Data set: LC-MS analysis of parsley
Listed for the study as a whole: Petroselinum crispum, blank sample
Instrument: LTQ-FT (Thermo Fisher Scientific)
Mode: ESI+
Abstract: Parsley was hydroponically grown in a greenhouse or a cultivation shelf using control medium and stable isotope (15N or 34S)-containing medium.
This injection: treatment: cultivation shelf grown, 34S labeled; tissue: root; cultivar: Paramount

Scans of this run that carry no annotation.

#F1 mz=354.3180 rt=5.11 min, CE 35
(295.3081, 41), (313.2647, 999), (331.2053, 447)

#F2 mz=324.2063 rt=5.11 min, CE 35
(268.1321, 999), (269.1650, 574)

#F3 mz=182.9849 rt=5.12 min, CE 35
(68.9144, 43), (104.9193, 45), (128.9481, 125), (138.9986, 41), (146.9831, 509)
(155.1709, 47), (159.8424, 163), (165.0308, 999)

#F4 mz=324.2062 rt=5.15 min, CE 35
(268.1596, 999)

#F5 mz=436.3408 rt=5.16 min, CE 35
(260.8312, 50), (391.0183, 999)

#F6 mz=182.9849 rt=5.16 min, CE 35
(141.8787, 999), (146.9203, 50), (164.9454, 88)

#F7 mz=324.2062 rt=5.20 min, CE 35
(268.2320, 999)

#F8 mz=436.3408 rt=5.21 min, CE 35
(391.0421, 999)

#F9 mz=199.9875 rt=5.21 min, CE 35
(86.0819, 245), (98.0480, 275), (107.0178, 414), (110.9369, 414), (111.9634, 454)
(171.1820, 278), (172.1270, 737), (176.9565, 698), (182.0129, 999), (183.9692, 446)

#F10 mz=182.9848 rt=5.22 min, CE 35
(104.8906, 43), (110.9824, 45), (129.0040, 68), (146.9762, 548), (155.0454, 50)
(159.8153, 121), (165.0325, 999)

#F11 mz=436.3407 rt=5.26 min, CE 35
(148.8373, 49), (391.0862, 999)

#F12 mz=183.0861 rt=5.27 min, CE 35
(141.8219, 999), (147.0440, 81), (165.0035, 128)

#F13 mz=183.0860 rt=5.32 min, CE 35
(141.8379, 999), (146.9929, 77), (164.9246, 147)

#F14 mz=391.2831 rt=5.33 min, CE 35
(148.9541, 999), (150.0271, 335), (161.9105, 80), (166.9571, 222), (167.9446, 126)
(280.1288, 150), (351.1557, 171), (361.0856, 98), (369.1717, 82), (374.1947, 83)

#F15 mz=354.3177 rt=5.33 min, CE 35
(129.0467, 57), (295.3276, 61), (313.2870, 999), (331.0459, 583), (336.3704, 60)

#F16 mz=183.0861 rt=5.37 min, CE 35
(141.8146, 999), (146.9051, 86), (164.9399, 134)

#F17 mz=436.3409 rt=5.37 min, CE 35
(260.9153, 88), (263.1231, 42), (391.4339, 313), (392.1892, 999), (393.8305, 91)
(428.4632, 70)

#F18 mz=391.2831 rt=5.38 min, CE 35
(148.9844, 999), (149.9801, 405), (167.0381, 261), (260.9876, 121), (279.9669, 396)
(346.0570, 185), (351.0406, 177), (360.9486, 50), (371.9464, 50), (374.0656, 139)

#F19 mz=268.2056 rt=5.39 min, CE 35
(182.1326, 999), (183.0983, 313), (184.1027, 183), (196.0878, 639), (197.0248, 326)
(210.0555, 152), (211.1707, 156), (212.0840, 182), (226.9973, 241), (240.1911, 174)

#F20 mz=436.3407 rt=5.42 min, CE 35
(365.2730, 71), (382.2837, 65), (391.2036, 149), (392.0147, 999), (413.8496, 97)

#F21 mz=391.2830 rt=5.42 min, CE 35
(148.9267, 999), (150.0293, 303), (155.1579, 44), (167.0942, 127), (260.9431, 67)
(279.9497, 332), (318.7026, 44), (346.7810, 56), (365.3243, 44), (371.1717, 40)

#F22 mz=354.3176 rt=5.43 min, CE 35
(307.9478, 62), (313.2717, 999), (326.3948, 187), (331.1194, 574), (336.0858, 41)

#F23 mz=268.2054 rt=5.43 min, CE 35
(130.0603, 100), (181.9803, 999), (183.0693, 234), (184.0192, 176), (196.0712, 387)
(197.1246, 507), (209.9801, 112), (212.1458, 178), (214.2189, 118), (227.0624, 117)

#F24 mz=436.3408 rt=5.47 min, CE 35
(261.9652, 72), (392.2346, 999), (416.8352, 76)

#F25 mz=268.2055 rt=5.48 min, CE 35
(182.1639, 999), (183.1051, 274), (184.1294, 187), (196.0493, 445), (197.1867, 355)
(210.1936, 179), (212.1515, 169), (214.1894, 115), (227.0054, 178), (240.1268, 126)

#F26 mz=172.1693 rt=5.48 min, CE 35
(95.9619, 43), (112.9407, 43), (126.0779, 60), (139.9674, 55), (148.8799, 298)
(150.9111, 57), (154.0125, 999)

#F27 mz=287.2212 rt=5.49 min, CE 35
(125.0053, 207), (159.1323, 139), (188.9134, 177), (203.1519, 819), (223.1118, 332)
(225.1021, 287), (246.0038, 745), (259.2109, 260), (268.2112, 323), (269.2250, 999)

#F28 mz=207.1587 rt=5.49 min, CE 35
(88.8799, 214), (132.9595, 544), (145.0523, 294), (147.0036, 59), (151.0370, 999)
(161.0297, 89), (179.1804, 54), (186.0551, 43), (189.0404, 317)

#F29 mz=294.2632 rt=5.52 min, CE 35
(249.0504, 999), (252.9854, 79), (276.1761, 56)

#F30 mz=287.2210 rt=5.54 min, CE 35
(159.1155, 293), (161.0997, 172), (189.0459, 316), (203.1577, 999), (222.8892, 187)
(227.2150, 132), (241.1583, 122), (245.9221, 766), (268.3045, 277), (269.1703, 741)

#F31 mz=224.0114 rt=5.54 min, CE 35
(153.0491, 56), (181.8176, 60), (182.9106, 999), (193.1157, 60), (195.1291, 101)
(196.1647, 58), (205.1116, 119), (206.1361, 71), (206.9724, 199), (208.1316, 294)

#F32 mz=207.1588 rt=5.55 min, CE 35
(88.9434, 197), (133.0191, 478), (145.0599, 351), (150.9332, 999), (161.0095, 65)
(179.0369, 55), (186.0872, 52), (189.0679, 337)

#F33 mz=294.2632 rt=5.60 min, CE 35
(249.0583, 999), (253.0243, 91), (276.0187, 67)

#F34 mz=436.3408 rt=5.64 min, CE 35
(148.9991, 41), (391.1323, 999)

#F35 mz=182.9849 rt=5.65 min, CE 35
(141.8367, 999), (146.9909, 67), (164.9373, 110)

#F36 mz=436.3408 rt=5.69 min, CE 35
(391.1221, 999)

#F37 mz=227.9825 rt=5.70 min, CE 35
(186.9046, 999)

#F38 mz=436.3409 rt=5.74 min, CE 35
(391.1411, 999)

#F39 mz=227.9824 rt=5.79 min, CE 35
(186.9222, 999)

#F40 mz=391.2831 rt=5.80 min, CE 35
(148.9499, 999), (150.0191, 494), (166.9976, 124), (260.9107, 95), (278.8860, 169)
(280.0125, 230), (286.9872, 57), (330.9187, 43), (375.0329, 53)

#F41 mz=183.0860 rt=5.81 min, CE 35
(141.9104, 999), (146.9720, 83), (164.9383, 156)

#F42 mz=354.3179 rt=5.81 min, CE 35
(308.3012, 41), (313.2789, 999), (326.3830, 201), (331.1386, 508), (335.8564, 51)

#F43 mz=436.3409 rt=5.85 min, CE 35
(390.8812, 95), (392.0888, 999), (395.7960, 48), (401.3519, 48), (428.4967, 80)

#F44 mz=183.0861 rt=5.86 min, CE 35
(128.8656, 112), (146.9787, 575), (164.9811, 999)

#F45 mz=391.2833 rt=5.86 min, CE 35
(148.8989, 999), (149.9933, 479), (166.9675, 201), (168.1223, 102), (279.2714, 188)
(279.9691, 416), (291.0771, 67), (345.8892, 64), (347.1104, 269), (351.4271, 63)

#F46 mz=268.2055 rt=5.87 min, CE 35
(167.9338, 110), (181.9910, 999), (183.0590, 143), (184.1302, 132), (195.9943, 520)
(197.1353, 398), (210.0869, 138), (212.0857, 113), (227.0786, 152), (240.2876, 115)

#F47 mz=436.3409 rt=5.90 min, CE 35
(391.3680, 206), (392.1514, 999), (396.4545, 46), (409.7303, 41)

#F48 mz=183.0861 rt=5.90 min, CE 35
(141.8909, 999), (146.9081, 94), (165.0379, 161)

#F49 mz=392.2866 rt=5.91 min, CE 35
(148.9112, 999), (149.9063, 350), (167.0867, 175), (167.9292, 66), (261.7981, 99)
(279.1966, 166), (280.0988, 234), (348.1730, 73), (351.1985, 65), (368.7289, 103)

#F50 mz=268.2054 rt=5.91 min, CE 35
(182.0461, 999), (183.1772, 218), (184.1339, 101), (196.0023, 433), (197.1038, 381)
(210.0833, 216), (212.0909, 197), (226.8300, 250), (240.1788, 236), (266.2006, 114)

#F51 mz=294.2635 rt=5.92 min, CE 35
(249.1307, 999), (252.9250, 77), (276.1734, 47)

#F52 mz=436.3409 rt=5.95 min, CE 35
(259.2677, 67), (278.8388, 40), (391.0240, 128), (392.1353, 999), (429.0237, 40)

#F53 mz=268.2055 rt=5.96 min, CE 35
(130.0073, 128), (168.0791, 128), (182.0997, 999), (182.9984, 232), (184.1799, 121)
(196.0994, 475), (197.0302, 468), (210.1217, 236), (212.1514, 157), (227.1061, 171)

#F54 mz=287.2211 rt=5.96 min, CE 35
(151.0342, 109), (181.1391, 153), (201.0299, 204), (203.0311, 826), (222.9336, 291)
(225.1237, 428), (229.1667, 120), (245.9456, 673), (259.2272, 269), (269.1881, 999)

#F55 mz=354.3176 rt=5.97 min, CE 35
(129.0065, 60), (294.9696, 92), (307.7180, 40), (313.2776, 999), (331.0808, 480)
(335.8809, 63)

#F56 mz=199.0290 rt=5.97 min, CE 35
(68.9029, 410), (80.9953, 340), (82.8900, 999), (92.9933, 465), (94.8620, 349)
(97.0127, 857), (99.8846, 418), (106.9531, 523), (110.9971, 609), (121.0057, 522)

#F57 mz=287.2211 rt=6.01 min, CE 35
(158.8262, 169), (184.8998, 248), (188.8204, 178), (199.0839, 353), (203.0395, 443)
(207.0107, 160), (214.9955, 160), (225.0675, 734), (246.0157, 600), (269.0842, 999)

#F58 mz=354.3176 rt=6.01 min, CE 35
(295.1112, 116), (313.2682, 999), (326.4030, 203), (331.1177, 483)

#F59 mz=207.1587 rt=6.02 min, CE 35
(88.9537, 276), (132.9996, 549), (144.9598, 334), (146.8741, 51), (151.0800, 999)
(165.0280, 75), (178.9431, 51), (189.0464, 444)

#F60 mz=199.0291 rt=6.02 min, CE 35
(68.9338, 438), (82.9378, 895), (94.9952, 789), (96.9984, 999), (99.9354, 405)
(107.0054, 568), (114.0070, 388), (121.0450, 767), (157.9758, 479), (181.1490, 442)

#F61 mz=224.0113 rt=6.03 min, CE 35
(152.9183, 68), (164.9603, 136), (182.8417, 999), (193.1009, 120), (194.9530, 277)
(195.9487, 66), (205.0249, 72), (206.1357, 93), (206.9911, 237), (208.1249, 484)

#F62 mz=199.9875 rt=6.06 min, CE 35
(158.8563, 999)

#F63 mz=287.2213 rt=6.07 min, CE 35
(168.9539, 87), (198.8776, 87), (203.1063, 405), (223.2209, 212), (224.9714, 314)
(231.0537, 169), (241.1214, 106), (246.0209, 188), (268.9811, 999), (278.0437, 87)

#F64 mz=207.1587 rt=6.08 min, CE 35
(88.9629, 177), (133.0570, 576), (144.9639, 330), (147.0733, 54), (151.0762, 999)
(160.9120, 62), (179.1560, 56), (185.9932, 67), (189.0762, 386)

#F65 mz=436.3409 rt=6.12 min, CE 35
(391.1255, 999)

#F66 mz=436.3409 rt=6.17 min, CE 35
(391.0182, 999)

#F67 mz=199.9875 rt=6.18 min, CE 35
(158.8765, 999)

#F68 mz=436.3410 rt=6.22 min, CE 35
(391.1117, 999)

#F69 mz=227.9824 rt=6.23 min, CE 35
(186.8681, 999), (209.2496, 47)

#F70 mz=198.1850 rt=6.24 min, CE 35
(68.9300, 424), (80.9553, 361), (82.9848, 999), (92.9946, 285), (95.0264, 366)
(106.9211, 469), (110.9568, 329), (114.0893, 231), (120.9837, 463), (180.0488, 270)

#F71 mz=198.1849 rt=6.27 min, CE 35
(68.9658, 582), (80.9549, 384), (82.9575, 959), (92.9699, 547), (94.9261, 427)
(97.0007, 999), (107.0015, 549), (110.9341, 329), (121.0301, 547), (156.8240, 352)

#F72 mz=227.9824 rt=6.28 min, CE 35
(186.8552, 999)

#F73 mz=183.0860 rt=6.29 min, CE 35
(141.9055, 999), (147.0161, 87), (165.0221, 153)

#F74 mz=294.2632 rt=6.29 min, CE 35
(249.1393, 999), (253.0058, 60)

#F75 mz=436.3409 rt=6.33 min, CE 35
(363.4446, 48), (390.9668, 408), (392.0591, 999), (418.9745, 121)

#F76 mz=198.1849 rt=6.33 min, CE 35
(68.8926, 451), (81.0002, 375), (82.9674, 999), (92.9332, 385), (94.9459, 411)
(97.0065, 967), (99.9986, 290), (107.0168, 613), (114.0225, 280), (120.9629, 597)

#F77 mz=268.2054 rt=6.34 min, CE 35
(182.1069, 999), (183.1113, 281), (184.1106, 161), (196.1125, 509), (197.1351, 460)
(198.1984, 116), (210.1611, 172), (212.2138, 160), (214.2173, 117), (240.2661, 116)

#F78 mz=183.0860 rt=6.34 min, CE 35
(141.8015, 999), (147.0069, 95), (165.0318, 175)

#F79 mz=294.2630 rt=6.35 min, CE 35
(249.1190, 999), (252.8979, 44), (276.0344, 41)

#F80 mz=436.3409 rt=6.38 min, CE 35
(311.7147, 47), (373.2862, 52), (391.1384, 160), (392.1721, 999), (419.3620, 42)
(428.3609, 90)

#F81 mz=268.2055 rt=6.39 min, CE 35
(182.0685, 999), (183.1651, 187), (184.0866, 105), (196.0850, 567), (197.0760, 403)
(198.1014, 98), (210.2191, 97), (212.1755, 171), (214.1860, 115), (226.9163, 133)

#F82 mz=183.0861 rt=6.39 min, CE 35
(141.8065, 999), (147.0060, 104), (165.0141, 165)

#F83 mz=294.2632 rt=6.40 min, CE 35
(249.1165, 999), (252.9883, 76)

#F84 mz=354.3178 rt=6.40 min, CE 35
(313.2722, 999), (326.3037, 132), (331.0768, 456)

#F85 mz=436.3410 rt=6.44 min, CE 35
(381.3090, 41), (391.0623, 112), (392.1139, 999), (396.2333, 45)

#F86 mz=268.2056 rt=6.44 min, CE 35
(182.0369, 999), (183.0837, 251), (184.0474, 176), (196.0411, 489), (197.1262, 481)
(210.0469, 195), (212.1446, 194), (214.2558, 147), (227.0361, 187), (240.1520, 139)

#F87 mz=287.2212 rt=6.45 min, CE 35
(159.1621, 142), (177.1641, 190), (199.1804, 126), (202.9797, 999), (243.1285, 125)
(245.8804, 605), (260.2964, 181), (268.7238, 500), (271.1383, 213), (278.2513, 127)

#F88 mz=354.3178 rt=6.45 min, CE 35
(313.2086, 999), (326.4041, 109), (331.1506, 530), (336.1714, 82)

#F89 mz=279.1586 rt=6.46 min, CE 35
(94.9148, 66), (140.0893, 65), (148.8886, 582), (166.9634, 999), (204.9741, 552)
(233.2378, 108), (235.1869, 143), (238.0013, 308), (258.9174, 165), (261.0524, 564)

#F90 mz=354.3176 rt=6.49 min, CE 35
(313.2814, 999), (326.3777, 131), (331.2206, 474)

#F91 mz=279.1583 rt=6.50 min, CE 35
(148.9770, 628), (150.9867, 59), (166.9714, 999), (204.7697, 251), (232.9566, 332)
(234.1006, 67), (236.2919, 96), (238.1442, 140), (251.8904, 71), (261.0524, 590)

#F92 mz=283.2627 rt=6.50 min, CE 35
(120.9234, 78), (135.0956, 92), (149.0620, 246), (191.2138, 83), (237.0005, 328)
(241.2768, 165), (241.9053, 165), (247.2611, 495), (265.1923, 999), (267.0318, 252)

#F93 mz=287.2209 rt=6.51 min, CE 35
(157.0720, 93), (162.8435, 229), (171.1005, 144), (203.0684, 999), (225.1111, 200)
(245.8730, 445), (258.9547, 93), (268.1154, 296), (269.0555, 316), (284.2553, 93)

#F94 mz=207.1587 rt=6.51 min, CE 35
(88.9212, 191), (133.0289, 569), (144.9752, 289), (151.0299, 999), (160.9523, 59)
(165.9802, 69), (189.0267, 334)

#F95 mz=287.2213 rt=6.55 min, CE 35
(160.0966, 171), (160.8911, 191), (203.0267, 999), (211.1320, 179), (223.0305, 234)
(224.8667, 509), (245.8595, 520), (268.7041, 323), (269.3394, 916), (270.3187, 552)

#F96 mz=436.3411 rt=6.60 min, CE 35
(391.2003, 999)

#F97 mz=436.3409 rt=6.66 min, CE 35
(391.1782, 999)

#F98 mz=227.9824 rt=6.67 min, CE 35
(186.9484, 999), (210.1049, 49)

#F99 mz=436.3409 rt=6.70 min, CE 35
(390.3541, 67), (391.1401, 999)

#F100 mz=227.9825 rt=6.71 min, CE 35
(186.9321, 999)
